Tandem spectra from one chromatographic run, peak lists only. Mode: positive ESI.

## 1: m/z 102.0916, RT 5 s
Peak: 60.045 / 100
Peak: 102.089 / 83
Peak: 60.082 / 11

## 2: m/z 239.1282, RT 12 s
Peak: 239.132 / 100
Peak: 163.072 / 88
Peak: 105.032 / 39
Peak: 77.038 / 9
Peak: 180.974 / 8
Peak: 59.051 / 8
Peak: 155.042 / 7
Peak: 197.140 / 6
Peak: 222.153 / 6
Peak: 123.078 / 5

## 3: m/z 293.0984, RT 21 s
Peak: 160.057 / 100
Peak: 132.063 / 67
Peak: 247.087 / 9
Peak: 114.053 / 8
Peak: 86.060 / 7

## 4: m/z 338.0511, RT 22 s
Peak: 177.043 / 100
Peak: 179.040 / 100
Peak: 285.049 / 23
Peak: 232.040 / 17
Peak: 338.049 / 14
Peak: 88.065 / 14
Peak: 71.038 / 13
Peak: 303.218 / 13
Peak: 265.099 / 9
Peak: 283.051 / 7

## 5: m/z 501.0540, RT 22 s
Peak: 340.037 / 100
Peak: 179.040 / 76
Peak: 457.180 / 61
Peak: 177.039 / 61
Peak: 289.037 / 58
Peak: 483.199 / 56
Peak: 447.921 / 48
Peak: 232.048 / 43
Peak: 285.045 / 39
Peak: 347.946 / 21

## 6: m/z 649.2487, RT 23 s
Peak: 299.143 / 100
Peak: 566.950 / 89
Peak: 485.113 / 85
Peak: 314.984 / 60
Peak: 166.949 / 45
Peak: 589.138 / 45
Peak: 468.963 / 43
Peak: 469.063 / 43
Peak: 588.961 / 42
Peak: 344.999 / 39

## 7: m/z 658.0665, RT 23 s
Peak: 622.209 / 100
Peak: 443.918 / 78
Peak: 292.872 / 42
Peak: 112.898 / 37
Peak: 242.078 / 25
Peak: 276.897 / 23
Peak: 576.096 / 23
Peak: 136.944 / 21
Peak: 294.876 / 19
Peak: 316.937 / 19

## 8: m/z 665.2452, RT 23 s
Peak: 665.241 / 100
Peak: 166.949 / 43
Peak: 566.939 / 42
Peak: 627.215 / 39
Peak: 566.749 / 39
Peak: 330.956 / 38
Peak: 315.133 / 34
Peak: 605.229 / 34
Peak: 307.018 / 33
Peak: 318.915 / 32

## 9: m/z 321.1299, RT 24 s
Peak: 321.130 / 100
Peak: 138.937 / 21
Peak: 220.940 / 10
Peak: 140.935 / 9
Peak: 238.911 / 8
Peak: 222.939 / 6
Peak: 222.990 / 6
Peak: 136.938 / 2
Peak: 236.915 / 2
Peak: 96.922 / 1

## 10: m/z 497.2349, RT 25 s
Peak: 497.235 / 100
Peak: 136.940 / 96
Peak: 316.920 / 95
Peak: 218.943 / 70
Peak: 234.917 / 51
Peak: 398.923 / 35
Peak: 300.946 / 32
Peak: 332.892 / 23
Peak: 414.897 / 8

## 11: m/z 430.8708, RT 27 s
Peak: 234.917 / 100
Peak: 332.894 / 86
Peak: 136.940 / 81
Peak: 430.872 / 26

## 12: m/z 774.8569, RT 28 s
Peak: 774.853 / 100
Peak: 594.877 / 37
Peak: 316.920 / 36
Peak: 496.902 / 30
Peak: 578.904 / 30
Peak: 676.881 / 24
Peak: 480.928 / 13
Peak: 398.920 / 13
Peak: 234.919 / 12
Peak: 218.943 / 12

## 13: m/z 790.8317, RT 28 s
Peak: 790.835 / 100
Peak: 594.876 / 57
Peak: 316.920 / 51
Peak: 610.853 / 51
Peak: 512.872 / 50
Peak: 496.896 / 40
Peak: 332.894 / 31
Peak: 692.850 / 31
Peak: 414.895 / 30
Peak: 234.918 / 24

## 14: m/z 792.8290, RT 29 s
Peak: 792.828 / 100
Peak: 732.785 / 33
Peak: 694.851 / 31
Peak: 612.844 / 27
Peak: 596.872 / 23
Peak: 316.918 / 21
Peak: 332.891 / 21
Peak: 234.918 / 19
Peak: 498.896 / 19
Peak: 514.877 / 15

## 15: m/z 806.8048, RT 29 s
Peak: 806.800 / 100
Peak: 610.849 / 71
Peak: 512.876 / 53
Peak: 332.894 / 45
Peak: 528.850 / 33
Peak: 414.898 / 30
Peak: 234.917 / 28
Peak: 626.822 / 27
Peak: 316.919 / 27
Peak: 708.831 / 19

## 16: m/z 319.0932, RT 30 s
Peak: 319.097 / 100
Peak: 138.938 / 23
Peak: 136.940 / 19
Peak: 220.942 / 13
Peak: 236.914 / 9
Peak: 218.943 / 5
Peak: 274.910 / 5
Peak: 94.930 / 4
Peak: 234.917 / 4
Peak: 220.899 / 3

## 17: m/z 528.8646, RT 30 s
Peak: 332.894 / 100
Peak: 234.916 / 95
Peak: 136.940 / 56
Peak: 430.868 / 30
Peak: 431.081 / 15
Peak: 466.886 / 13
Peak: 484.902 / 13
Peak: 431.002 / 10
Peak: 176.871 / 10
Peak: 430.926 / 8

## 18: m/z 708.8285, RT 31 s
Peak: 453.165 / 100
Peak: 425.131 / 39
Peak: 610.857 / 28
Peak: 332.894 / 16
Peak: 234.914 / 12
Peak: 512.864 / 10
Peak: 648.691 / 8
Peak: 708.826 / 7
Peak: 176.874 / 7
Peak: 550.714 / 7

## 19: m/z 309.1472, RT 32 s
Peak: 309.148 / 100
Peak: 112.895 / 19
Peak: 291.198 / 13
Peak: 193.119 / 7
Peak: 249.033 / 5
Peak: 227.172 / 5
Peak: 291.174 / 4
Peak: 210.875 / 4
Peak: 144.928 / 3
Peak: 291.228 / 2

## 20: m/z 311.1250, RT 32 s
Peak: 311.128 / 100
Peak: 293.212 / 27
Peak: 209.118 / 19
Peak: 114.893 / 6
Peak: 275.198 / 6
Peak: 294.206 / 4
Peak: 293.176 / 4
Peak: 112.898 / 4
Peak: 251.126 / 4
Peak: 151.105 / 3

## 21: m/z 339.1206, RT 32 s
Peak: 339.122 / 100
Peak: 278.955 / 12
Peak: 257.152 / 5
Peak: 209.059 / 4
Peak: 265.084 / 3
Peak: 321.242 / 2
Peak: 223.081 / 2
Peak: 321.261 / 2
Peak: 69.038 / 2
Peak: 137.040 / 2

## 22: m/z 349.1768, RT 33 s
Peak: 349.173 / 100
Peak: 331.038 / 21
Peak: 308.124 / 17
Peak: 267.076 / 14
Peak: 267.102 / 10
Peak: 305.032 / 5
Peak: 251.039 / 5
Peak: 287.059 / 4
Peak: 251.106 / 4
Peak: 332.049 / 4

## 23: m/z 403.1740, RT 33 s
Peak: 283.117 / 100
Peak: 119.050 / 80
Peak: 265.108 / 39
Peak: 385.164 / 22
Peak: 267.114 / 17
Peak: 138.940 / 15
Peak: 147.066 / 13
Peak: 129.054 / 12
Peak: 385.215 / 11
Peak: 321.147 / 8

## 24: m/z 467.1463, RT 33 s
Peak: 467.147 / 100
Peak: 414.301 / 29
Peak: 450.319 / 26
Peak: 406.955 / 23
Peak: 450.150 / 23
Peak: 393.089 / 12
Peak: 338.021 / 10
Peak: 409.163 / 9
Peak: 394.086 / 8
Peak: 369.177 / 7

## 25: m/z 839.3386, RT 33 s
Peak: 453.165 / 100
Peak: 425.135 / 32
Peak: 839.339 / 15

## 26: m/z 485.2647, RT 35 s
Peak: 485.259 / 100
Peak: 71.062 / 38
Peak: 468.349 / 5
Peak: 468.312 / 4
Peak: 69.044 / 2
Peak: 404.322 / 2

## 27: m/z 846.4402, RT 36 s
Peak: 415.211 / 100
Peak: 432.237 / 52
Peak: 846.440 / 24
Peak: 119.086 / 11
Peak: 281.139 / 8

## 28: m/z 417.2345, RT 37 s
Peak: 119.085 / 100
Peak: 120.089 / 72
Peak: 121.092 / 23
Peak: 135.079 / 9
Peak: 136.084 / 6
Peak: 117.071 / 4

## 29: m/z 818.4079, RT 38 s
Peak: 415.210 / 100
Peak: 432.237 / 55
Peak: 818.412 / 32
Peak: 387.177 / 26
Peak: 404.206 / 12
Peak: 119.086 / 9
Peak: 281.139 / 5

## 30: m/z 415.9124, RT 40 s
Peak: 119.086 / 100
Peak: 120.089 / 45
Peak: 135.080 / 11
Peak: 136.083 / 4

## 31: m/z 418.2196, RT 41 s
Peak: 418.220 / 100
Peak: 119.086 / 38
Peak: 120.089 / 36
Peak: 121.092 / 10
Peak: 135.081 / 4
Peak: 136.083 / 3
Peak: 400.206 / 3
Peak: 122.100 / 3
Peak: 137.087 / 2
Peak: 401.221 / 2

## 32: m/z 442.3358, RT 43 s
Peak: 442.339 / 100
Peak: 425.313 / 62
Peak: 407.309 / 28
Peak: 279.237 / 17
Peak: 327.285 / 13
Peak: 327.198 / 12
Peak: 425.181 / 8
Peak: 361.310 / 8
Peak: 133.085 / 8
Peak: 389.301 / 7

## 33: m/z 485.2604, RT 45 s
Peak: 71.062 / 100
Peak: 467.378 / 16
Peak: 468.376 / 12
Peak: 432.358 / 10
Peak: 450.360 / 9
Peak: 431.354 / 7
Peak: 432.337 / 5
Peak: 425.146 / 5
Peak: 468.320 / 5
Peak: 449.353 / 4

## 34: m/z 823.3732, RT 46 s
Peak: 437.194 / 100
Peak: 823.378 / 51
Peak: 409.173 / 14

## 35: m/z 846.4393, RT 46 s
Peak: 415.212 / 100
Peak: 432.239 / 34
Peak: 846.442 / 18
Peak: 119.086 / 9
Peak: 281.139 / 6

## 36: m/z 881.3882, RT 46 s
Peak: 467.181 / 100
Peak: 453.168 / 32
Peak: 881.388 / 26

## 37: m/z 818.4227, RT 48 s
Peak: 387.191 / 100
Peak: 415.209 / 50
Peak: 818.420 / 44
Peak: 404.217 / 31
Peak: 432.235 / 18
Peak: 331.131 / 10
Peak: 801.392 / 5

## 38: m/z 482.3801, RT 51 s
Peak: 447.344 / 100
Peak: 465.358 / 80
Peak: 429.334 / 64
Peak: 482.373 / 55
Peak: 411.325 / 33
Peak: 401.346 / 16
Peak: 422.224 / 12
Peak: 279.231 / 12
Peak: 387.326 / 11
Peak: 383.328 / 8

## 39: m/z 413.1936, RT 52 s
Peak: 413.194 / 100
Peak: 279.124 / 71
Peak: 133.065 / 69
Peak: 263.131 / 21
Peak: 353.035 / 12
Peak: 119.087 / 6
Peak: 59.062 / 5
Peak: 135.084 / 4
Peak: 111.047 / 3
Peak: 245.119 / 3

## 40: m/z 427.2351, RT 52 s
Peak: 427.234 / 100
Peak: 59.063 / 20
Peak: 410.327 / 2
Peak: 409.323 / 2
Peak: 391.317 / 2
Peak: 363.321 / 1
Peak: 307.183 / 1
Peak: 410.288 / 1
Peak: 133.086 / 1
Peak: 391.338 / 1

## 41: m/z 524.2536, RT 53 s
Peak: 451.163 / 100
Peak: 395.100 / 19
Peak: 524.251 / 19
Peak: 331.130 / 11
Peak: 387.193 / 8
Peak: 507.223 / 7
Peak: 433.152 / 7
Peak: 377.089 / 5

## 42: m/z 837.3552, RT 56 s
Peak: 453.167 / 100
Peak: 423.156 / 84
Peak: 837.365 / 43
Peak: 495.214 / 7
Peak: 437.197 / 6
Peak: 438.195 / 5
Peak: 422.199 / 4

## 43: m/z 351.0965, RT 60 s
Peak: 351.097 / 100
Peak: 277.088 / 3
Peak: 193.067 / 3
Peak: 133.065 / 3
Peak: 319.223 / 2
Peak: 231.083 / 2
Peak: 315.269 / 2
Peak: 333.277 / 2
Peak: 290.964 / 2
Peak: 201.124 / 2

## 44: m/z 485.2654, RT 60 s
Peak: 485.270 / 100
Peak: 432.357 / 87
Peak: 468.375 / 70
Peak: 450.368 / 67
Peak: 404.358 / 62
Peak: 414.339 / 45
Peak: 88.113 / 39
Peak: 71.062 / 22
Peak: 467.379 / 15
Peak: 59.063 / 10

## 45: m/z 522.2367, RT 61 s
Peak: 449.148 / 100
Peak: 393.085 / 41
Peak: 522.242 / 23
Peak: 505.216 / 16
Peak: 337.025 / 10
Peak: 260.992 / 4

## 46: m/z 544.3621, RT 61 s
Peak: 88.113 / 100
Peak: 184.073 / 24
Peak: 488.109 / 11
Peak: 527.183 / 11
Peak: 526.319 / 11
Peak: 185.076 / 10
Peak: 186.079 / 9
Peak: 487.100 / 7
Peak: 542.635 / 6
Peak: 439.246 / 6

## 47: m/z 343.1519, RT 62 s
Peak: 163.076 / 100
Peak: 302.142 / 92
Peak: 105.033 / 29
Peak: 301.139 / 15
Peak: 326.270 / 10
Peak: 325.217 / 7
Peak: 283.120 / 6
Peak: 283.182 / 6
Peak: 301.184 / 5
Peak: 147.078 / 5

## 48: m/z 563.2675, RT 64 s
Peak: 563.271 / 100
Peak: 59.063 / 8
Peak: 503.300 / 5
Peak: 267.174 / 2
Peak: 503.226 / 2
Peak: 503.327 / 2
Peak: 485.288 / 2
Peak: 527.303 / 1
Peak: 527.099 / 1
Peak: 285.160 / 1

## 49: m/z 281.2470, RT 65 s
Peak: 151.029 / 100
Peak: 150.027 / 91
Peak: 149.024 / 59
Peak: 207.091 / 23
Peak: 281.249 / 23
Peak: 206.087 / 12
Peak: 245.228 / 7
Peak: 263.241 / 7
Peak: 225.106 / 7
Peak: 122.031 / 6

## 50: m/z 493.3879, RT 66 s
Peak: 493.385 / 100
Peak: 475.378 / 30
Peak: 457.364 / 16
Peak: 439.353 / 16
Peak: 433.256 / 12
Peak: 335.132 / 11
Peak: 184.075 / 10
Peak: 458.332 / 10
Peak: 433.157 / 9
Peak: 475.406 / 5

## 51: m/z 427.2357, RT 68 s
Peak: 427.236 / 100
Peak: 59.062 / 20
Peak: 383.185 / 6
Peak: 88.114 / 2
Peak: 355.882 / 2

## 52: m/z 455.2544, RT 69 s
Peak: 455.254 / 100
Peak: 59.062 / 32
Peak: 419.343 / 5
Peak: 438.353 / 3
Peak: 391.346 / 2

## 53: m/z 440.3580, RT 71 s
Peak: 423.328 / 100
Peak: 283.175 / 19
Peak: 133.085 / 14
Peak: 177.114 / 12
Peak: 119.087 / 8
Peak: 89.057 / 8
Peak: 405.327 / 6
Peak: 387.304 / 6
Peak: 102.129 / 5

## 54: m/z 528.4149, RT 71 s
Peak: 528.414 / 100
Peak: 511.392 / 62
Peak: 493.384 / 34
Peak: 475.374 / 19
Peak: 387.277 / 13
Peak: 439.361 / 9
Peak: 371.228 / 6
Peak: 177.112 / 6
Peak: 433.366 / 5
Peak: 457.357 / 5

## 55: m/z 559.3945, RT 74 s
Peak: 559.391 / 100
Peak: 500.226 / 20
Peak: 499.221 / 4
Peak: 162.954 / 2
Peak: 541.387 / 1
Peak: 524.429 / 1
Peak: 338.278 / 1
Peak: 59.063 / 1

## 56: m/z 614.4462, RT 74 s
Peak: 614.444 / 100
Peak: 227.200 / 36
Peak: 597.421 / 18
Peak: 597.174 / 6
Peak: 516.301 / 3
Peak: 612.489 / 3
Peak: 336.131 / 2
Peak: 555.176 / 2

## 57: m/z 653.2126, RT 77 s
Peak: 653.214 / 100
Peak: 542.317 / 11
Peak: 59.063 / 8
Peak: 566.322 / 6
Peak: 593.200 / 4

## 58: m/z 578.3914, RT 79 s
Peak: 520.339 / 100
Peak: 578.395 / 16
Peak: 184.072 / 14
Peak: 502.324 / 7

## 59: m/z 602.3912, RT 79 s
Peak: 544.338 / 100
Peak: 602.390 / 15
Peak: 184.072 / 10
Peak: 526.326 / 5

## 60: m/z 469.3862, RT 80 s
Peak: 415.364 / 100
Peak: 469.385 / 56
Peak: 433.377 / 51
Peak: 305.243 / 12
Peak: 405.386 / 11
Peak: 185.070 / 9
Peak: 397.353 / 8
Peak: 451.362 / 8
Peak: 287.266 / 6
Peak: 59.064 / 6

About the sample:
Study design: Aedes albopictus were reared under short-day (diapause-inducing) or long-day (diapause-averting) photoperiod. Eggs were snap-frozen 11 days after oviposition. The study compares metabolomic and lipidomic profiles of diapausing and non-diapausing eggs.
Method: QTOF positive mode
Run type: standard
Material: pooled human plasma standard
Title: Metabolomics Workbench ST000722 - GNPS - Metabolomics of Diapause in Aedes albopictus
